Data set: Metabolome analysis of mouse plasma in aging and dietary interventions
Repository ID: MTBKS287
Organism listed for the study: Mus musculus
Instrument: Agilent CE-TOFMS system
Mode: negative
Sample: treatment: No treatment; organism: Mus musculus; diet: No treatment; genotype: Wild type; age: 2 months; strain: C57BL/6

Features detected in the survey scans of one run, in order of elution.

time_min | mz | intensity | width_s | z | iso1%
11.88 | 60.590 | 3.5e3 | 4 | - | -
11.88 | 144.995 | 2.6e3 | 46 | - | -
11.89 | 60.238 | 6.1e3 | 7 | - | -
11.89 | 118.615 | 1.7e3 | 8 | - | -
11.90 | 344.982 | 1.5e3 | 9 | - | -
11.90 | 62.089 | 1.3e3 | 7 | - | -
11.91 | 61.814 | 1.5e3 | 5 | - | -
11.92 | 120.433 | 4.2e3 | 7 | - | -
11.92 | 58.726 | 4.2e3 | 9 | - | -
11.92 | 58.563 | 3.7e3 | 6 | - | -
11.92 | 60.953 | 2.6e3 | 3 | - | -
11.92 | 124.035 | 2.0e3 | 8 | - | -
11.92 | 123.991 | 1.8e3 | 21 | - | -
11.94 | 120.459 | 4.1e3 | 7 | - | -
11.95 | 120.280 | 5.4e3 | 5 | - | -
11.95 | 209.030 | 2.6e3 | 3 | - | -
11.95 | 294.981 | 2.1e3 | 19 | - | -
11.95 | 61.728 | 1.4e3 | 7 | - | -
11.95 | 77.023 | 1.4e3 | 16 | - | -
11.96 | 60.292 | 5.4e3 | 6 | - | -
11.96 | 58.914 | 4.2e3 | 3 | - | -
11.96 | 180.087 | 1.4e3 | 299 | - | -
11.97 | 60.377 | 4.9e3 | 4 | - | -
11.97 | 58.490 | 2.1e3 | 8 | - | -
11.99 | 118.958 | 1.7e3 | 10 | - | -
11.99 | 682.029 | 1.6e3 | 11 | - | -
12.00 | 58.713 | 4.1e3 | 5 | - | -
12.00 | 344.976 | 1.6e3 | 23 | - | -
12.01 | 60.184 | 6.9e3 | 7 | - | -
12.02 | 120.522 | 3.9e3 | 5 | - | -
12.02 | 61.499 | 1.7e3 | 7 | - | -
12.04 | 72.995 | 1.3e3 | 21 | - | -
12.06 | 121.142 | 2.7e3 | 15 | - | -
12.07 | 60.238 | 6.0e3 | 9 | - | -
12.07 | 254.981 | 5.9e3 | 3 | - | -
12.07 | 120.727 | 3.0e3 | 5 | - | -
12.07 | 120.919 | 2.7e3 | 7 | - | -
12.08 | 60.166 | 7.1e3 | 21 | - | -
12.08 | 60.464 | 4.1e3 | 7 | - | -
12.08 | 60.781 | 2.9e3 | 5 | - | -
